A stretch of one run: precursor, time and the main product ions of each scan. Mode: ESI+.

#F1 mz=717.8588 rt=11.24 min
tall [> 40 %]: 716.1550, 438.2921, 117.0954, 460.3035, 447.2935, 679.4609, 467.3114, 431.2818, 175.1368, 505.3366, 489.3253, 409.2695, 402.2601, 433.2787, 665.4448, 389.2526, 496.3311, 518.3450

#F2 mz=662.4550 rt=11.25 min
medium [10–40 %]: 504.3302, 526.3403, 621.4169, 438.2852, 447.2855
tall [> 40 %]: 660.1896, 659.4465, 659.1993, 659.9417, 660.4432, 505.3330, 117.0944, 659.7048, 175.1379, 133.0882, 496.3372, 496.8334, 660.6890

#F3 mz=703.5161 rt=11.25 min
short [≤ 10 %]: 175.1368, 467.8131, 554.3742
medium [10–40 %]: 447.2940, 679.4609, 438.2905, 409.2702, 467.3113, 505.3369, 496.3327, 117.0952, 621.4193, 389.2534, 563.3781, 525.3539, 380.2485
tall [> 40 %]: 701.8157, 701.4797

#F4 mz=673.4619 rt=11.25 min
medium [10–40 %]: 505.3357, 671.2026, 563.3711, 157.1256, 233.1809, 671.4526, 115.0796, 99.0848, 621.4235, 438.2936
tall [> 40 %]: 670.4591, 670.2087, 669.9543, 670.7081, 447.2944, 117.0956, 175.1371, 670.9556

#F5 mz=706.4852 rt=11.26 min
short [≤ 10 %]: 438.2904, 467.3109, 447.2936, 687.1393, 409.2680, 679.4594, 496.3328, 686.8025, 389.2524, 505.3344, 621.4179, 563.3773, 380.2473, 525.3533, 117.0950, 467.8120, 687.4744
tall [> 40 %]: 706.4858

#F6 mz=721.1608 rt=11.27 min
short [≤ 10 %]: 460.3035, 438.2914, 447.2953, 467.3101, 117.0951, 489.3250, 431.2813, 505.3342, 679.4600, 409.2699, 621.4191, 496.3320, 402.2614, 389.2525, 433.2771, 665.4452, 380.2478
tall [> 40 %]: 721.1616

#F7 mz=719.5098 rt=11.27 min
tall [> 40 %]: 117.0952, 447.2955, 679.4602, 438.2897, 431.2827, 621.4203, 460.3028, 467.3102, 175.1368, 389.2538, 433.2791, 489.3207, 491.3202, 496.3318, 409.2703, 505.3336, 665.4450, 563.3776

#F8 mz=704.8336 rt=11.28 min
medium [10–40 %]: 505.3363, 438.2903, 447.2943, 679.4608, 389.2533, 467.3112, 702.4826, 621.4187, 563.3776, 409.2687, 496.3320, 687.1387, 175.1363, 380.2487, 117.0952
tall [> 40 %]: 701.8140, 701.4794, 702.1489

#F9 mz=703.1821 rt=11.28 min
medium [10–40 %]: 438.2905, 505.3353, 621.4181, 496.3330, 563.3764, 389.2525, 525.3545, 380.2496, 117.0947, 175.1363, 438.7910, 496.8351, 467.8129
tall [> 40 %]: 701.4797, 447.2937, 467.3103, 409.2695, 679.4609

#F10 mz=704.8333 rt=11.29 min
medium [10–40 %]: 117.0947, 525.3517, 702.4824, 175.1360, 380.2483
tall [> 40 %]: 701.8125, 702.1477, 701.4794, 447.2942, 679.4598, 438.2886, 467.3103, 505.3363, 621.4177, 563.3774, 409.2696, 389.2537, 496.3304

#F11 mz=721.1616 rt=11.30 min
short [≤ 10 %]: 489.3240, 460.3014, 467.3103, 447.2948, 117.0948, 679.4593, 431.2829, 438.2896, 433.2788, 621.4176, 496.3314, 409.2681, 402.2612, 505.3346, 665.4439, 518.3448, 491.3185
tall [> 40 %]: 721.1613

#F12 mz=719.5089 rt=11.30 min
tall [> 40 %]: 117.0945, 447.2946, 679.4606, 438.2912, 409.2690, 505.3359, 489.3221, 433.2802, 621.4175, 389.2531, 563.3771, 175.1363, 460.3029, 431.2806, 467.3107, 665.4451, 491.3191, 496.3317

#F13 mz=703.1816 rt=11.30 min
medium [10–40 %]: 554.3740, 438.7921
tall [> 40 %]: 701.4788, 438.2898, 447.2947, 467.3100, 679.4598, 496.3304, 563.3776, 409.2689, 505.3353, 389.2521, 621.4182, 380.2485, 525.3513, 117.0945, 175.1365, 467.8126

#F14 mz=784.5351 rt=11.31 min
short [≤ 10 %]: 117.0945, 497.3242, 175.1372, 438.2877, 467.3101, 99.0846, 439.2792, 410.2567, 737.4991, 157.1263, 468.3015, 496.3326, 233.1781, 679.4529, 389.2527, 409.2714, 526.3433
tall [> 40 %]: 784.5352

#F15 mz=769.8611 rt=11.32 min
short [≤ 10 %]: 117.0951, 721.1621, 446.2875, 475.3071, 504.3305, 447.2953, 175.1365, 496.3328, 157.1269, 438.2905, 621.4167, 467.3118, 505.3350, 99.0838, 409.2690, 679.4596, 737.5005
tall [> 40 %]: 769.8616

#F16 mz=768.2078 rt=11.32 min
medium [10–40 %]: 721.1598, 175.1368, 505.3356, 447.2932, 467.3102, 765.8600, 504.3288, 475.3110, 720.8256, 157.1264, 438.2894, 563.3784, 115.0790, 233.1789
tall [> 40 %]: 765.1913, 765.5229, 764.8550, 117.0951

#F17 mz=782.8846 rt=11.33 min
tall [> 40 %]: 117.0947, 175.1370, 779.8636, 157.1273, 779.5280, 410.2620, 447.2980, 468.3003, 438.2917, 99.0847, 526.3387, 737.5021, 621.4195, 439.2787, 497.3229, 505.3367, 584.3886, 679.4637

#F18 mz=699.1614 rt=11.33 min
medium [10–40 %]: 525.3534, 380.2476, 186.1278, 438.7914
tall [> 40 %]: 447.2954, 563.3782, 505.3363, 679.4631, 438.2904, 117.0953, 621.4205, 467.3115, 389.2548, 409.2701, 496.3323, 175.1371, 157.1246, 233.1783

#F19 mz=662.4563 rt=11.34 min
tall [> 40 %]: 659.2053, 409.2705, 659.4459, 117.0950, 438.2872, 658.9536, 659.9425, 447.2946, 175.1381, 424.2741, 554.3766, 563.3713, 659.7093, 621.4236, 467.8120, 475.3055, 525.3529, 389.2517

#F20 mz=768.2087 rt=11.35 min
tall [> 40 %]: 765.1891, 117.0949, 175.1368, 765.5204, 764.8604, 447.2952, 563.3799, 475.3082, 737.4983, 504.3289, 505.3352, 157.1264, 679.4621, 467.3120, 765.8573, 389.2508, 438.2924, 753.4978

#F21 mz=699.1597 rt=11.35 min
medium [10–40 %]: 186.1277, 157.1260, 554.3748
tall [> 40 %]: 447.2951, 505.3369, 117.0953, 679.4614, 563.3782, 438.2900, 467.3120, 621.4211, 409.2706, 175.1365, 496.3330, 389.2544, 380.2492, 525.3547, 233.1777

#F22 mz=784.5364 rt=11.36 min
short [≤ 10 %]: 117.0952, 175.1372, 439.2799, 497.3239, 468.3007, 467.3098, 438.2916, 555.3638, 447.2967, 409.2677, 737.5081, 679.4584, 99.0843, 157.1260, 563.3724, 505.3374, 186.1283
tall [> 40 %]: 784.5363

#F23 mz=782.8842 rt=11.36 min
tall [> 40 %]: 117.0949, 175.1369, 467.3120, 496.3302, 99.0841, 468.3036, 497.3228, 438.2907, 679.4597, 410.2614, 233.1776, 563.3796, 157.1258, 621.4190, 389.2521, 505.3380, 555.3643, 737.5038

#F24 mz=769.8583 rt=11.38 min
short [≤ 10 %]: 117.0946, 504.3286, 446.2867, 475.3069, 467.3101, 447.2946, 533.3492, 417.2663, 496.3314, 621.4182, 99.0848, 679.4583, 563.3772, 438.2892, 175.1362, 389.2516, 505.3328
tall [> 40 %]: 769.8590

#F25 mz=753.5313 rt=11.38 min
medium [10–40 %]: 706.1506, 751.1797, 117.0945, 706.8181, 511.3359, 467.3093, 175.1363, 505.3345, 737.5051, 447.2912, 482.3188, 395.2537, 453.2964, 409.2689
tall [> 40 %]: 750.5123, 750.1765, 750.8470, 706.4827

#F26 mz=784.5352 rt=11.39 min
short [≤ 10 %]: 117.0949, 467.3062, 175.1358, 526.3451, 99.0841, 468.2996, 439.2832, 447.2954, 438.2924, 497.3205, 410.2589, 409.2669, 496.3336, 381.2384, 157.1251, 380.2474, 186.1276
tall [> 40 %]: 784.5345

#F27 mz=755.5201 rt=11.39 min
short [≤ 10 %]: 706.4856, 453.2950, 424.2740, 735.8379, 482.3155, 511.3365, 496.3288, 467.3137, 438.2885, 679.4618, 706.8184, 737.5003, 380.2489, 735.4982, 447.2938, 117.0946, 706.1507
tall [> 40 %]: 755.5181

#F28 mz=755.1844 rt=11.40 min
short [≤ 10 %]: 453.2950, 706.8178, 706.1509, 706.4894, 482.3164, 511.3357, 117.0945, 737.5033, 447.2941, 395.2529, 409.2687, 709.4691, 438.2879, 505.3358, 679.4589, 621.4167, 540.3573
tall [> 40 %]: 755.1844

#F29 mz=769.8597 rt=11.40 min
short [≤ 10 %]: 475.3077, 504.3288, 117.0948, 505.3358, 737.5020, 175.1366, 446.2866, 447.2941, 621.4191, 438.2911, 533.3497, 417.2657, 157.1251, 388.2457, 563.3761, 467.3112, 679.4587
tall [> 40 %]: 769.8602

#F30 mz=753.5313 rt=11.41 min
tall [> 40 %]: 706.4871, 750.5098, 750.8461, 750.1796, 706.1520, 175.1358, 737.5005, 482.3170, 117.0941, 540.3570, 447.2936, 511.3377, 438.2928, 751.1791, 706.8194, 505.3353, 679.4601, 424.2719

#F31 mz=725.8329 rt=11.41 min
short [≤ 10 %]: 409.2699, 496.3328, 438.2904, 525.3519, 447.2951, 679.4587, 505.3360, 380.2490, 117.0948, 563.3767
medium [10–40 %]: 706.8212, 722.1639, 707.1553, 722.4953, 467.3112
tall [> 40 %]: 725.8343, 706.4858, 706.1506

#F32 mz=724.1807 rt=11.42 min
short [≤ 10 %]: 722.4935, 706.8205
medium [10–40 %]: 721.8301, 722.1642, 706.1519, 706.4863
tall [> 40 %]: 721.1613, 720.8267, 721.4956

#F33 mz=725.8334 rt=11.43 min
short [≤ 10 %]: 447.2954, 409.2698, 496.3308, 467.3116, 722.4963, 679.4606, 389.2528, 505.3369, 525.3531, 621.4203, 380.2475
medium [10–40 %]: 706.8210, 722.1640, 707.1556, 438.2897
tall [> 40 %]: 725.8345, 706.4878, 706.1522

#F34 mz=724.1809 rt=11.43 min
short [≤ 10 %]: 706.8203, 722.4947, 447.2949, 467.3113, 679.4615, 438.2912
medium [10–40 %]: 721.8307, 706.1536, 722.1654, 706.4864
tall [> 40 %]: 721.1627, 720.8287, 721.4976

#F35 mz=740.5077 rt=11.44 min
short [≤ 10 %]: 721.4943, 117.0945, 431.2827, 737.5005, 489.3234, 438.2914, 467.3130, 496.3325, 409.2712, 679.4616, 447.2952, 460.3033, 723.4905, 721.8317, 505.3339
medium [10–40 %]: 721.1624, 720.8283
tall [> 40 %]: 740.5105

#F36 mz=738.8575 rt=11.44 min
short [≤ 10 %]: 175.1363, 433.2806, 380.2504, 489.3253, 447.2939, 431.2800, 496.3300
medium [10–40 %]: 736.5082, 721.1646, 720.8280, 736.8402, 117.0950, 467.3120, 460.3044, 438.2894
tall [> 40 %]: 735.8367, 735.5020, 736.1724

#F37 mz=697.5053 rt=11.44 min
tall [> 40 %]: 447.2937, 467.3101, 117.0947, 389.2536, 438.2899, 505.3368, 409.2704, 621.4201, 175.1367, 380.2488, 563.3763, 496.3291, 554.3749, 695.7288, 679.4603, 695.4723, 525.3528, 467.8170

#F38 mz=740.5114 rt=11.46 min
short [≤ 10 %]: 720.8289, 721.4980, 737.5035, 438.2917, 117.0951, 489.3254, 460.3059, 431.2835, 467.3127, 447.2941, 679.4644, 518.3457, 402.2617, 621.4190, 389.2531, 505.3386
medium [10–40 %]: 721.1628
tall [> 40 %]: 740.5112

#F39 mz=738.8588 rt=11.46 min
medium [10–40 %]: 736.5061, 721.1641, 117.0949, 720.8279, 175.1371, 431.2827, 621.4183, 467.3133, 679.4620, 447.2963, 736.8417, 460.3055, 505.3340, 433.2798, 496.3331
tall [> 40 %]: 735.8406, 735.5056, 736.1727

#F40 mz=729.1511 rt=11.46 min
short [≤ 10 %]: 727.1735, 707.4932
medium [10–40 %]: 726.5054, 706.1546, 706.4896, 706.8243, 726.8394, 707.1579
tall [> 40 %]: 725.8359, 726.1702, 725.5009

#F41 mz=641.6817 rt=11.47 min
short [≤ 10 %]: 554.3738, 467.3083, 489.3247, 438.2890, 117.0948, 583.3909, 525.3499, 496.3353, 447.2906, 438.7922, 621.4152, 563.3655, 349.1868, 409.2675, 505.3259, 490.3275, 371.2477
tall [> 40 %]: 641.6820

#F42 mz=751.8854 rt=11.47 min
tall [> 40 %]: 725.8365, 726.1704, 467.3119, 117.0957, 511.3372, 424.2778, 725.5001, 453.2959, 438.2927, 496.3317, 737.5038, 482.3193, 447.2954, 175.1361, 706.4863, 409.2728, 621.4211, 709.4736

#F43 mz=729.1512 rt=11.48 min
short [≤ 10 %]: 707.1584, 727.1734
medium [10–40 %]: 726.5047, 706.4893, 706.1550, 706.8234, 726.8394
tall [> 40 %]: 725.8373, 726.1708, 725.5021

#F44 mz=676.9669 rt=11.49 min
medium [10–40 %]: 675.4559, 675.2051, 117.0946, 175.1378, 676.9644, 438.2936, 409.2664, 621.4182, 468.3099, 505.3338, 673.9615, 496.3332, 447.2900, 99.0851, 555.3675
tall [> 40 %]: 674.7045, 674.9529, 674.4526

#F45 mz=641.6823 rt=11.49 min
short [≤ 10 %]: 475.3073, 525.3515, 496.3280, 496.8382, 389.2500, 438.2962, 447.2938, 409.2686, 468.3138, 157.1261, 424.2803, 621.4184, 563.3720, 505.3290, 554.3737, 380.2506
medium [10–40 %]: 467.3118
tall [> 40 %]: 641.6825

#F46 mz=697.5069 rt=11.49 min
tall [> 40 %]: 505.3361, 467.3133, 438.2917, 175.1369, 496.3330, 695.4782, 447.2953, 117.0951, 389.2551, 409.2705, 695.7282, 621.4193, 380.2506, 525.3540, 563.3763, 679.4651, 678.4578, 186.1288

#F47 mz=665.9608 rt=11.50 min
medium [10–40 %]: 664.1980, 664.4481, 226.9561, 438.2934, 554.3737, 438.7928, 467.3120, 533.3525, 496.3387, 424.2753, 409.2723, 351.2299, 389.2526, 612.4172
tall [> 40 %]: 663.6947, 663.9496, 663.4420, 665.9609

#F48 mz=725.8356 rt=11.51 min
short [≤ 10 %]: 467.3114, 706.8226, 496.3332, 438.2907, 409.2699, 447.2963, 621.4207, 679.4612, 505.3358, 389.2542, 380.2487, 554.3753, 563.3788, 525.3532, 117.0948
medium [10–40 %]: 706.4871, 706.1530
tall [> 40 %]: 725.8357

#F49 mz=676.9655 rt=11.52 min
medium [10–40 %]: 656.4480, 496.3303, 505.3315, 409.2711, 554.3704, 133.0894, 468.3084, 563.3679
tall [> 40 %]: 674.7036, 674.4534, 674.9543, 117.0964, 675.2075, 675.4499, 676.9658, 438.2915, 555.8704, 475.3077

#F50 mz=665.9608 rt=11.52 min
medium [10–40 %]: 496.3337, 226.9559, 664.4469, 554.3758, 525.3520, 504.3365, 389.2520, 467.3113, 117.0946, 409.2705, 583.8937, 380.2505, 447.2914
tall [> 40 %]: 663.6967, 663.4448, 663.9456, 665.9563, 664.1941

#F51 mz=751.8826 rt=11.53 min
medium [10–40 %]: 453.2965, 726.5029, 424.2761, 482.3156, 117.0952, 175.1374, 737.5026, 679.4609, 438.2912, 409.2703, 496.3311, 709.4749, 419.2652, 99.0849
tall [> 40 %]: 725.8350, 726.1698, 725.5013, 467.3137

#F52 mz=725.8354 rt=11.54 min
short [≤ 10 %]: 706.1525, 467.3125, 438.2910, 447.2947, 496.3322, 409.2712, 679.4614, 706.8238, 621.4202, 505.3358, 525.3535, 389.2541, 117.0949, 563.3787, 380.2499, 467.8165
medium [10–40 %]: 706.4882
tall [> 40 %]: 725.8351

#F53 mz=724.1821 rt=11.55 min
medium [10–40 %]: 721.8325, 467.3122, 438.2910, 706.1543, 447.2957, 706.4879, 679.4625, 496.3319, 409.2686, 505.3363, 621.4177, 563.3793, 389.2529, 525.3541, 117.0952
tall [> 40 %]: 721.1631, 720.8289, 721.4966

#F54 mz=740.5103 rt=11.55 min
short [≤ 10 %]: 460.3029, 431.2821, 438.2919, 409.2704, 467.3134, 737.5038, 489.3250, 117.0954, 433.2806, 496.3319, 679.4626, 447.2954, 665.4437, 402.2627, 518.3463, 505.3382, 389.2534
tall [> 40 %]: 740.5104

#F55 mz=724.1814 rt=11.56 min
medium [10–40 %]: 496.3321, 409.2683, 679.4602, 621.4196, 721.8311, 563.3762, 505.3358, 706.4871, 389.2536, 117.0950, 380.2481, 706.1492
tall [> 40 %]: 721.1614, 720.8267, 721.4969, 438.2890, 467.3116, 447.2940

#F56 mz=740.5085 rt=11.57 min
short [≤ 10 %]: 438.2907, 737.5005, 489.3235, 460.3035, 409.2692, 467.3123, 496.3332, 447.2942, 117.0949, 431.2827, 402.2629, 679.4606, 723.4860, 518.3455, 389.2541, 525.3531, 563.3793
tall [> 40 %]: 740.5090

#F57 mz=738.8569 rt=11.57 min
tall [> 40 %]: 496.3317, 117.0947, 489.3242, 467.3115, 460.3045, 447.2938, 438.2910, 679.4621, 433.2790, 621.4205, 505.3370, 409.2698, 491.3190, 431.2842, 175.1369, 563.3788, 723.4852, 665.4437

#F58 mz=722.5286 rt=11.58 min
medium [10–40 %]: 554.3739, 175.1364, 496.8319, 467.8126
tall [> 40 %]: 720.8258, 438.2903, 496.3321, 467.3103, 409.2697, 447.2950, 679.4598, 505.3366, 621.4183, 563.3770, 380.2492, 389.2532, 525.3524, 117.0950

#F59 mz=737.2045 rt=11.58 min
tall [> 40 %]: 467.3103, 460.3036, 431.2818, 438.2895, 409.2690, 117.0948, 489.3227, 518.3438, 496.3311, 447.2924, 679.4601, 723.4859, 433.2784, 175.1372, 389.2522, 373.2395, 402.2610, 380.2498

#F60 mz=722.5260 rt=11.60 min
tall [> 40 %]: 438.2886, 467.3084, 720.8232, 447.2933, 496.3311, 409.2669, 679.4584, 621.4177, 505.3343, 389.2523, 525.3491, 563.3754, 380.2472, 117.0945, 554.3728, 467.8100, 496.8321, 438.7900

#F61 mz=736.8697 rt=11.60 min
tall [> 40 %]: 117.0944, 438.2880, 431.2805, 460.2996, 489.3211, 447.2922, 467.3115, 402.2617, 496.3325, 409.2678, 433.2771, 518.3433, 525.3497, 505.3335, 380.2464, 679.4589, 723.4866, 563.3766

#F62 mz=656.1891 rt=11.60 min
short [≤ 10 %]: 653.1846, 652.9349, 117.0940, 453.2927, 511.3356, 482.3106, 526.3470, 438.2906, 395.7534, 424.2721, 447.2941, 388.2462, 468.3034, 525.8502, 525.3569, 409.2698
medium [10–40 %]: 652.6851
tall [> 40 %]: 656.1895

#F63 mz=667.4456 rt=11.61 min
short [≤ 10 %]: 438.2864, 496.3277, 380.2445, 467.3107, 511.3287, 87.0476, 612.4088, 525.3475, 467.8144, 554.3751, 446.2897, 410.2635, 409.2619, 389.2500, 395.2570
medium [10–40 %]: 226.9524, 117.0945
tall [> 40 %]: 667.4471

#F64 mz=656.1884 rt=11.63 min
short [≤ 10 %]: 653.1893, 652.9333, 652.6848, 511.3355, 389.2521, 653.4403, 526.3396, 419.2638, 475.3056, 583.3964, 496.3277, 569.3718, 533.8545, 410.2603, 438.2841, 584.3871, 175.1363
tall [> 40 %]: 656.1870

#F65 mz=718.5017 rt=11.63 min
tall [> 40 %]: 438.2862, 447.2931, 505.3329, 467.3093, 409.2689, 117.0945, 175.1355, 621.4179, 389.2513, 563.3756, 679.4556, 496.3279, 380.2455, 467.8121, 525.3511, 233.1778, 438.7898, 157.1245

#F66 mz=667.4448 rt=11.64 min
short [≤ 10 %]: 467.3085, 496.3288, 438.2899, 583.3951, 525.3483, 380.2455, 226.9545, 175.1364, 554.3722, 389.2516, 621.4152, 417.2624, 409.2649, 447.2919, 117.0950, 504.3278, 547.3608
tall [> 40 %]: 667.4443

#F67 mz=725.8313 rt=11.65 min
short [≤ 10 %]: 467.3098, 438.2889, 496.3301, 409.2679, 679.4584, 447.2932, 563.3749, 525.3516, 621.4168, 389.2520, 505.3351, 380.2473, 554.3720, 438.7901, 496.8323, 467.8120, 117.0943
tall [> 40 %]: 725.8316

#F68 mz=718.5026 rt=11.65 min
medium [10–40 %]: 714.9767, 554.3704
tall [> 40 %]: 409.2689, 438.2883, 505.3349, 447.2927, 467.3093, 621.4172, 496.3282, 117.0941, 679.4597, 563.3755, 389.2520, 175.1359, 525.3519, 380.2472, 467.8115, 186.1272

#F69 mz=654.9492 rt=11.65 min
tall [> 40 %]: 652.6870, 652.9348, 652.4325, 496.3337, 453.2928, 505.3306, 651.4329, 653.1845, 482.3149, 653.4196, 438.2871, 554.8754, 489.3232, 417.2650, 511.3380, 475.3072, 519.3362, 651.7660

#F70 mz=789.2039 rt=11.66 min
short [≤ 10 %]: 117.0949, 562.3652, 447.2956, 446.2860, 533.3491, 504.3278, 525.3523, 175.1355, 475.3058, 679.4567, 740.5058, 737.4985, 417.2666, 388.2430, 467.3116, 99.0836, 591.3853
tall [> 40 %]: 789.2050

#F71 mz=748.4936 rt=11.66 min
short [≤ 10 %]: 726.8326, 746.5166, 117.0940, 727.1703
medium [10–40 %]: 745.8459, 726.5021, 746.1804
tall [> 40 %]: 745.1790, 725.8312, 745.5130, 725.4968, 744.8441, 726.1653

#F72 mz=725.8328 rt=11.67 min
short [≤ 10 %]: 467.3101, 438.2895, 496.3315, 409.2688, 447.2938, 679.4617, 505.3359, 389.2529, 621.4181, 525.3524, 563.3779, 117.0948, 380.2477, 554.3727, 496.8332, 438.7924, 467.8112
tall [> 40 %]: 725.8329

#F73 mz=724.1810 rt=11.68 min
tall [> 40 %]: 438.2885, 467.3102, 679.4602, 447.2943, 496.3309, 409.2686, 505.3348, 389.2517, 525.3516, 621.4177, 563.3776, 380.2475, 117.0945, 175.1371, 467.8123, 554.3715, 583.3929, 496.8332

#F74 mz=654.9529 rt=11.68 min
tall [> 40 %]: 525.3529, 496.3315, 652.9400, 652.6902, 505.3319, 438.2850, 652.4343, 447.2906, 554.3688, 117.0952, 467.3105, 453.2946, 526.3494, 525.8527, 583.8956, 621.4199, 511.3336, 407.2249

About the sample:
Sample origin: Mus musculus
Mass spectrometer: impact
Health: Chagas disease (infected)
Extract: 50% methanol
Latitude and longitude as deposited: 32.84 N, 117.26 W
Material: feces
Infection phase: post
Method: LC-MS C18 positive ESI, maXis Impact
Time: day 28 post-infection
Treatment: Trypanosoma cruzi infection (CL+Luc)
